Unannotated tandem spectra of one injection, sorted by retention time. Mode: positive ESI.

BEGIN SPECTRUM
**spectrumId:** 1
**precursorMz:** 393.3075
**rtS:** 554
#,m/z,rel. int.
1,149.025,100
2,281.167,21
3,150.027,18
4,121.030,15
5,163.080,15
6,167.141,12
7,391.288,12
8,249.114,11
9,151.026,10
10,349.165,10
11,122.949,9
12,256.856,7
13,320.914,7
14,191.028,7
15,321.192,7
16,387.244,5
END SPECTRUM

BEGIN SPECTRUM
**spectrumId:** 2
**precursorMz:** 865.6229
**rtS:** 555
#,m/z,rel. int.
1,495.298,100
2,393.298,81
3,496.300,40
4,414.269,35
5,413.266,32
6,394.306,30
7,226.950,23
8,158.965,21
9,744.854,20
10,524.854,20
11,554.987,20
12,511.278,19
13,373.166,18
14,459.869,18
15,696.747,17
16,379.917,17
17,219.173,16
18,495.360,16
19,544.896,16
20,562.292,15
21,540.909,15
22,213.047,15
23,302.221,15
24,421.244,15
25,731.413,15
26,438.886,14
27,497.313,14
28,865.633,14
29,127.115,13
30,203.067,13
31,546.906,13
32,687.423,13
33,554.888,12
34,216.925,12
35,433.230,12
36,514.903,12
END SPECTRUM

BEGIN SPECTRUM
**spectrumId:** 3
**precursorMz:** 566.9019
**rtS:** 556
#,m/z,rel. int.
1,226.950,100
2,158.964,51
3,365.160,17
4,528.444,14
5,228.965,14
6,415.281,14
7,159.965,13
8,276.930,12
9,482.281,11
10,282.294,11
11,406.909,11
12,519.864,11
13,413.264,11
14,518.857,10
15,237.107,10
16,565.108,10
17,507.317,9
18,208.963,9
19,362.931,9
20,197.080,7
21,414.264,5
END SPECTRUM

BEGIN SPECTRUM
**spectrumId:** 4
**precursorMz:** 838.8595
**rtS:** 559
#,m/z,rel. int.
1,430.914,100
2,226.950,49
3,362.926,45
4,566.887,32
5,132.981,23
6,835.597,22
7,200.951,19
8,437.183,18
9,711.083,18
10,515.888,16
11,735.796,16
12,242.946,16
13,451.868,16
14,107.971,15
15,378.909,15
16,432.924,15
17,467.360,15
18,661.091,15
19,158.964,14
20,362.859,14
21,364.924,13
22,488.274,13
23,505.889,13
24,325.264,13
25,635.327,13
26,608.877,12
27,592.804,12
28,202.993,12
29,498.906,12
30,772.841,12
31,294.945,11
32,330.247,11
33,459.934,11
34,574.229,11
35,588.813,10
36,836.456,10
END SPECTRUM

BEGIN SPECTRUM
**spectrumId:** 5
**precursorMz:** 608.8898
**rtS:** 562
#,m/z,rel. int.
1,200.953,100
2,336.930,33
3,226.950,25
4,558.454,20
5,230.057,17
6,293.229,17
7,207.066,16
8,158.965,15
9,228.954,15
10,395.280,15
11,322.861,14
12,337.938,13
13,355.066,13
14,239.094,12
15,307.197,12
16,227.955,12
17,233.113,12
18,338.853,12
19,605.367,12
20,153.059,12
21,286.887,11
22,493.867,11
23,270.981,11
24,230.985,10
25,337.053,10
26,503.252,10
27,580.830,10
28,440.887,9
29,605.441,9
30,251.091,8
31,373.160,8
32,607.263,7
33,412.812,7
34,249.184,7
35,541.133,7
36,393.316,6
END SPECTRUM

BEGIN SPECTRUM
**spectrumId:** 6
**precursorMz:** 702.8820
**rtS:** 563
#,m/z,rel. int.
1,226.953,100
2,294.940,40
3,362.927,39
4,158.963,20
5,415.854,13
6,333.147,12
7,355.981,12
8,430.918,12
9,361.129,11
10,412.986,11
11,699.957,11
12,343.130,11
13,579.793,11
14,296.160,11
15,353.174,11
16,495.801,10
17,160.971,10
18,297.978,10
19,498.907,10
20,686.574,10
21,439.137,10
22,643.510,10
23,363.927,9
24,315.225,9
25,334.169,9
26,413.269,9
27,258.970,9
28,228.962,8
29,432.833,8
30,598.516,8
31,287.197,8
32,585.428,8
33,455.790,8
34,700.415,8
35,285.924,7
36,362.844,7
END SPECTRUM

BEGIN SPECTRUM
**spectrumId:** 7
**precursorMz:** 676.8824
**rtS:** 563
#,m/z,rel. int.
1,200.950,100
2,336.935,43
3,158.962,18
4,226.976,14
5,268.934,14
6,188.066,13
7,265.959,13
8,307.158,13
9,404.912,13
10,671.808,13
11,533.515,12
12,394.295,12
13,532.519,12
14,207.134,12
15,670.797,12
16,387.190,12
17,266.973,11
18,337.941,11
19,107.963,11
20,348.240,11
21,403.348,11
22,430.902,11
23,233.134,11
24,457.368,11
25,131.042,10
26,674.529,10
27,584.470,10
28,408.891,9
29,514.894,9
30,516.911,9
31,674.452,9
32,413.273,9
33,239.128,9
34,515.509,9
35,554.515,9
36,617.472,9
END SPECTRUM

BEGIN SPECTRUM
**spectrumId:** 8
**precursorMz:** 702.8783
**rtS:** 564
#,m/z,rel. int.
1,226.951,100
2,362.926,24
3,498.912,21
4,294.938,17
5,271.895,13
6,158.965,12
7,227.950,12
8,200.954,12
9,443.262,12
10,699.924,11
11,207.902,11
12,352.919,10
13,479.841,10
14,701.304,10
15,603.535,9
16,505.177,9
17,429.869,9
18,498.880,8
19,637.423,8
20,644.514,8
21,503.880,8
22,700.340,8
23,409.293,8
24,487.285,8
25,700.466,8
26,273.108,7
27,430.919,7
28,572.146,7
29,627.266,7
30,253.965,7
31,393.279,7
32,420.889,7
33,508.770,6
34,641.496,6
35,311.136,6
36,300.911,6
END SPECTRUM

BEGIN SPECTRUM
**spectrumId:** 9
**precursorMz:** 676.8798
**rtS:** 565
#,m/z,rel. int.
1,200.953,100
2,336.925,37
3,226.946,25
4,123.044,20
5,404.976,20
6,148.009,19
7,158.959,17
8,617.505,17
9,242.937,16
10,362.924,16
11,393.346,15
12,577.892,15
13,338.112,14
14,340.895,14
15,337.944,14
16,433.297,14
17,515.309,14
18,227.957,13
19,448.962,13
20,270.971,13
21,446.916,13
22,201.957,13
23,216.934,13
24,354.121,13
25,459.370,13
26,673.480,12
27,373.328,11
28,487.812,11
29,286.105,11
30,404.924,11
31,426.825,11
32,663.728,11
33,319.262,10
34,558.490,10
35,674.404,10
36,475.183,10
END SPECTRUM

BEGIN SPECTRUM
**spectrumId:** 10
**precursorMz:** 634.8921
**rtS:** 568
#,m/z,rel. int.
1,226.952,100
2,158.967,28
3,294.945,16
4,270.942,11
5,227.950,11
6,456.840,10
7,551.342,10
8,591.356,10
9,291.225,10
10,135.003,9
11,295.941,9
12,565.469,9
13,455.221,8
14,375.242,8
15,296.996,8
16,204.955,7
17,417.926,7
18,430.898,7
19,135.113,7
20,230.963,7
21,254.848,7
22,362.927,7
23,632.822,7
24,167.142,7
25,265.966,7
26,245.042,6
27,277.129,6
28,295.154,6
29,227.777,6
30,633.172,6
31,336.921,6
32,362.064,6
33,150.126,6
34,340.900,6
35,498.815,6
36,503.394,6
END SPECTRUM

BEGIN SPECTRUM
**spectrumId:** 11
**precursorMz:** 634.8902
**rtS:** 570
#,m/z,rel. int.
1,226.952,100
2,158.964,96
3,362.926,30
4,294.938,29
5,362.854,23
6,575.354,21
7,371.159,19
8,227.954,19
9,200.957,17
10,242.931,17
11,532.390,16
12,151.077,16
13,430.909,16
14,560.487,15
15,379.909,14
16,630.735,14
17,473.329,14
18,513.211,14
19,364.898,14
20,365.883,14
21,434.889,13
22,199.102,13
23,462.297,13
24,226.146,12
25,134.999,12
26,263.120,12
27,566.401,11
28,633.136,11
29,228.956,11
30,232.842,10
31,449.308,10
32,150.126,9
33,231.750,9
34,466.856,9
35,502.885,9
36,451.809,8
END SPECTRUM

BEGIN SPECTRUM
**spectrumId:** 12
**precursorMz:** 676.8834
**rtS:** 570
#,m/z,rel. int.
1,336.927,100
2,404.911,51
3,200.948,45
4,226.950,30
5,310.954,20
6,474.954,20
7,123.046,20
8,642.924,20
9,472.903,19
10,462.896,18
11,270.984,17
12,405.922,17
13,588.842,17
14,265.964,17
15,476.890,16
16,268.947,16
17,675.356,16
18,227.948,16
19,541.984,15
20,616.438,15
21,158.967,14
22,469.949,14
23,362.935,13
24,473.900,13
25,541.044,13
26,674.415,13
27,347.282,12
28,458.837,12
29,472.783,12
30,541.938,12
31,305.089,12
32,515.816,12
33,425.877,11
34,540.896,11
35,413.260,11
36,393.299,10
END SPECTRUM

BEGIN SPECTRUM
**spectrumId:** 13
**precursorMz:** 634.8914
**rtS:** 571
#,m/z,rel. int.
1,226.951,100
2,158.965,14
3,362.924,10
4,252.860,9
5,228.956,8
6,434.927,8
7,280.895,8
8,277.191,7
9,296.900,7
10,521.867,7
11,200.957,6
12,271.115,6
13,221.152,6
14,309.173,6
15,251.018,6
16,207.106,5
17,393.307,5
18,228.231,5
19,384.922,5
20,174.090,5
21,264.119,5
22,490.418,5
23,413.264,5
24,294.936,5
25,430.902,5
26,619.788,5
27,632.501,5
28,407.327,4
29,328.892,4
END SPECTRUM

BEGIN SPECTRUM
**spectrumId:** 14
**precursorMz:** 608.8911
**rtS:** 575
#,m/z,rel. int.
1,336.929,100
2,200.952,92
3,404.915,77
4,226.950,38
5,472.898,33
6,362.918,27
7,337.915,22
8,265.956,21
9,406.933,20
10,249.149,19
11,336.994,19
12,257.154,18
13,233.079,16
14,216.926,16
15,268.941,16
16,543.408,15
17,193.080,15
18,570.867,15
19,413.256,14
20,476.782,14
21,388.852,14
22,201.954,14
23,447.901,14
24,359.867,13
25,135.004,13
26,355.174,13
27,606.439,12
28,372.306,11
29,515.870,11
30,531.486,11
31,498.912,11
32,269.950,11
33,270.985,11
34,534.864,11
35,376.341,10
36,605.337,8
END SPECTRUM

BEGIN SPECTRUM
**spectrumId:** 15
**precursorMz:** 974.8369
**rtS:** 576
#,m/z,rel. int.
1,430.915,100
2,702.845,63
3,226.952,44
4,362.924,38
5,294.935,33
6,431.935,21
7,770.270,21
8,311.941,19
9,367.232,19
10,434.483,19
11,445.936,19
12,463.192,19
13,770.839,19
14,123.935,18
15,485.881,18
16,566.887,18
17,760.811,18
18,430.452,17
19,572.846,17
20,601.870,16
21,652.233,16
22,200.954,16
23,569.883,16
24,584.927,16
25,949.824,16
26,595.331,15
27,107.969,15
28,404.076,15
29,498.901,15
30,243.943,14
31,354.908,14
32,876.571,14
33,703.876,13
34,268.954,13
35,634.879,13
36,835.374,12
END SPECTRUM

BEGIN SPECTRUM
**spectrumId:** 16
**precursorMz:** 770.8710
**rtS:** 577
#,m/z,rel. int.
1,226.953,100
2,362.933,66
3,430.920,34
4,413.269,24
5,404.913,22
6,472.910,20
7,581.285,19
8,362.996,18
9,363.072,18
10,158.961,18
11,372.203,18
12,265.969,18
13,409.286,17
14,253.982,16
15,200.949,16
16,295.944,16
17,667.817,16
18,714.506,16
19,351.207,15
20,330.914,15
21,556.457,15
22,216.917,14
23,309.262,14
24,432.900,14
25,768.632,14
26,431.275,14
27,686.387,14
28,364.024,14
29,265.165,14
30,395.220,14
31,227.961,13
32,523.306,13
33,320.124,13
34,473.247,13
35,488.874,13
36,184.073,12
END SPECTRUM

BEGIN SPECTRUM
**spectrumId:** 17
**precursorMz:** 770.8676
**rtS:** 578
#,m/z,rel. int.
1,226.954,100
2,362.927,85
3,294.937,35
4,430.917,33
5,363.934,27
6,388.865,18
7,413.269,18
8,614.524,17
9,441.305,17
10,381.312,15
11,439.159,14
12,473.291,14
13,766.763,14
14,713.534,13
15,158.968,13
16,350.230,13
17,658.822,12
18,242.929,12
19,349.151,12
20,505.796,12
21,291.884,11
22,632.433,11
23,227.956,11
24,414.273,11
25,502.877,11
26,424.388,10
27,531.914,10
28,431.915,10
29,498.891,10
30,296.904,10
31,437.197,10
32,444.874,10
33,540.897,10
34,382.319,10
35,566.885,10
36,237.110,9
END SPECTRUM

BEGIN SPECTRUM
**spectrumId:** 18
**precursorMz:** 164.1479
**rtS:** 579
#,m/z,rel. int.
1,135.105,100
2,134.096,72
3,149.121,25
4,136.111,20
5,121.089,17
6,120.080,16
7,131.077,12
8,105.060,10
9,94.068,9
10,146.101,9
11,148.115,9
12,108.075,9
13,162.096,8
14,107.076,8
15,133.085,8
16,104.056,7
17,122.963,7
18,149.079,6
19,136.056,5
20,135.940,5
END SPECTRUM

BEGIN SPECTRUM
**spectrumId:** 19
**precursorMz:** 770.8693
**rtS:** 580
#,m/z,rel. int.
1,226.952,100
2,362.926,32
3,294.937,21
4,430.922,14
5,158.964,13
6,363.928,13
7,181.091,13
8,665.341,11
9,200.951,11
10,365.153,11
11,371.160,11
12,413.256,11
13,638.845,11
14,242.931,10
15,498.902,10
16,383.195,10
17,499.909,9
18,540.883,9
19,287.130,9
20,216.920,9
21,263.127,9
22,428.848,9
23,472.910,9
24,184.072,8
25,227.961,8
26,365.050,8
27,374.888,8
28,431.113,8
29,709.488,8
30,474.335,8
31,247.165,8
32,570.844,7
33,768.395,7
34,560.365,7
35,328.889,7
36,411.257,7
END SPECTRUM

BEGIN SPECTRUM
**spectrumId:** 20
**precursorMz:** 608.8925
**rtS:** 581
#,m/z,rel. int.
1,200.954,100
2,158.963,29
3,270.985,18
4,336.932,17
5,226.954,14
6,337.861,12
7,310.937,12
8,336.976,11
9,194.824,11
10,422.860,11
11,202.963,10
12,367.156,10
13,575.394,10
14,219.177,10
15,408.288,10
16,404.913,10
17,265.960,9
18,268.944,9
19,475.289,9
20,606.418,9
21,147.064,9
22,583.783,9
23,151.069,8
24,359.131,8
25,606.185,8
26,392.850,8
27,607.391,8
28,331.892,8
29,362.932,8
30,199.786,8
31,294.941,7
32,323.162,7
33,471.224,7
34,549.242,7
35,606.508,7
36,300.891,6
END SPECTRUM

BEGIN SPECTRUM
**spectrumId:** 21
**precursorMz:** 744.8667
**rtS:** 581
#,m/z,rel. int.
1,336.928,100
2,200.953,72
3,226.956,41
4,404.920,28
5,294.941,25
6,255.943,20
7,430.944,19
8,266.967,18
9,472.905,16
10,333.198,15
11,207.060,15
12,158.972,14
13,369.226,14
14,616.489,13
15,239.972,13
16,381.343,13
17,447.906,12
18,645.846,12
19,327.185,12
20,404.965,11
21,698.731,11
22,336.973,11
23,340.401,11
24,339.172,11
25,352.252,10
26,341.021,10
27,386.232,10
28,362.928,10
29,202.951,9
30,404.825,9
31,632.427,9
32,379.910,9
33,582.875,9
34,608.814,9
35,682.477,9
36,498.909,8
END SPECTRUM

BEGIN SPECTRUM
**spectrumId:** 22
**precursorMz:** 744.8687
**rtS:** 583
#,m/z,rel. int.
1,336.931,100
2,404.912,44
3,200.953,42
4,226.953,41
5,270.981,39
6,184.076,31
7,158.966,29
8,221.182,17
9,168.105,17
10,216.929,16
11,304.979,16
12,309.122,16
13,685.532,15
14,394.876,15
15,651.858,15
16,362.933,15
17,497.221,15
18,369.199,14
19,399.199,14
20,446.925,14
21,227.964,14
22,671.819,14
23,497.332,13
24,650.852,13
25,497.367,13
26,427.221,13
27,524.819,13
28,683.553,13
29,302.173,12
30,358.310,12
31,401.839,12
32,405.919,12
33,406.966,12
34,436.864,12
35,570.853,12
36,273.823,11
END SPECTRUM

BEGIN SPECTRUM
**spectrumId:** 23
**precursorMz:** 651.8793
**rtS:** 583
#,m/z,rel. int.
1,226.952,100
2,243.940,22
3,200.954,21
4,310.926,18
5,305.243,17
6,197.975,17
7,294.943,17
8,228.950,16
9,249.049,15
10,341.205,15
11,252.876,15
12,487.396,15
13,244.973,15
14,266.151,15
15,423.232,15
16,174.963,14
17,380.954,14
18,472.927,14
19,235.142,14
20,336.921,14
21,457.820,14
22,135.004,13
23,270.978,13
24,509.432,12
25,650.339,12
26,378.987,12
27,242.925,12
28,291.205,11
29,628.749,11
30,629.867,11
31,338.153,11
32,362.932,11
33,429.371,11
34,514.227,11
35,556.786,11
36,509.486,11
END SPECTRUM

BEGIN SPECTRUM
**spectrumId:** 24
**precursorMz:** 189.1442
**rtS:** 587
#,m/z,rel. int.
1,134.097,100
2,149.121,44
3,160.118,25
4,91.063,21
5,135.102,21
6,175.135,21
7,158.099,20
8,146.091,20
9,150.124,19
10,132.079,18
11,122.095,18
12,173.122,17
13,105.071,15
14,159.092,15
15,144.077,14
16,151.125,13
17,108.908,13
18,120.102,13
19,118.970,11
20,106.907,6
END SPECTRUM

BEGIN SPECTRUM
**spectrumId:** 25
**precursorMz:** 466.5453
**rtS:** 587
#,m/z,rel. int.
1,179.098,100
2,192.922,96
3,254.877,94
4,421.203,88
5,331.141,83
6,158.962,75
7,291.112,74
8,306.175,68
9,405.233,67
10,370.879,64
11,279.116,62
12,226.952,61
13,359.214,61
14,430.848,61
15,411.276,59
16,351.184,58
17,422.135,57
18,335.202,55
19,155.963,54
20,186.052,52
21,204.118,52
22,240.913,52
23,403.420,48
24,353.260,46
25,361.159,45
26,464.306,43
27,262.108,42
END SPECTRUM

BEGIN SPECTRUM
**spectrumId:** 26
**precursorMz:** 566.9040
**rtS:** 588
#,m/z,rel. int.
1,226.952,100
2,158.966,68
3,160.968,16
4,227.954,15
5,161.029,12
6,382.225,10
7,282.276,10
8,90.974,8
9,362.928,8
10,357.139,8
11,253.145,7
12,277.142,7
13,227.015,7
14,294.934,7
15,334.121,7
16,226.994,7
17,227.285,7
18,281.295,7
19,471.422,7
20,456.326,7
21,476.269,7
22,565.336,7
23,402.366,6
24,392.818,6
25,174.957,6
26,292.874,6
27,298.879,6
28,565.275,6
29,267.155,6
30,520.800,6
31,563.370,6
32,162.941,6
33,310.309,6
34,378.213,5
35,299.309,5
36,455.128,5
END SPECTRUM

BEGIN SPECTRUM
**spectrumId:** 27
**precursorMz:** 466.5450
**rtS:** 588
#,m/z,rel. int.
1,158.961,100
2,261.142,92
3,107.966,88
4,329.258,88
5,242.280,85
6,448.242,80
7,402.178,76
8,423.195,76
9,198.042,73
10,200.958,68
11,226.952,65
12,135.011,61
13,302.821,61
14,399.182,56
15,415.310,56
16,412.881,55
17,289.150,53
18,173.112,50
19,177.186,50
20,446.125,47
21,231.099,42
22,464.362,42
23,446.239,36
24,364.225,32
END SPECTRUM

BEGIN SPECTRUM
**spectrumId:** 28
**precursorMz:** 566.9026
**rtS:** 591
#,m/z,rel. int.
1,226.952,100
2,158.965,44
3,227.959,13
4,310.308,8
5,281.292,8
6,356.928,7
7,294.939,7
8,294.894,7
9,497.394,7
10,545.874,6
11,254.902,6
12,350.241,6
13,250.940,6
14,302.931,6
15,430.840,6
16,449.292,6
17,564.428,6
18,228.950,5
19,366.896,5
20,378.917,5
21,221.111,5
22,322.871,5
23,162.941,5
24,498.397,5
25,338.922,5
26,434.898,5
27,565.374,5
28,547.358,5
29,346.196,4
30,229.785,4
END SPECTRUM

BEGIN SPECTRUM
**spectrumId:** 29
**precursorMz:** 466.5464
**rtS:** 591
#,m/z,rel. int.
1,158.959,100
2,197.119,97
3,235.134,95
4,263.082,92
5,281.135,77
6,197.964,76
7,243.285,69
8,334.085,69
9,464.319,68
10,226.946,66
11,242.292,56
12,283.117,53
13,313.123,53
14,367.049,52
END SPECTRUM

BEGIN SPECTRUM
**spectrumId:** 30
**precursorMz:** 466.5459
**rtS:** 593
#,m/z,rel. int.
1,158.965,100
2,226.954,98
3,200.954,70
4,463.761,70
5,243.288,67
6,363.303,67
7,267.087,58
8,369.179,56
9,249.184,55
10,268.301,53
11,208.940,52
12,168.177,51
13,141.081,48
14,270.316,46
15,463.299,46
16,178.909,42
17,294.323,42
18,129.987,39
19,214.262,37
20,368.327,36
21,409.144,36
22,150.030,35
23,294.170,33
24,346.819,27
25,242.271,20
END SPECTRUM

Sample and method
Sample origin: Acropora yongei
Instrument: maXis
Sample: material: coral tissue extract; extract: 70% methanol; method: C18 UPLC, positive ESI, maXis Q-TOF
Project: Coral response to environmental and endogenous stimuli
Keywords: coral, bleaching, growth, ontogeny
Accession: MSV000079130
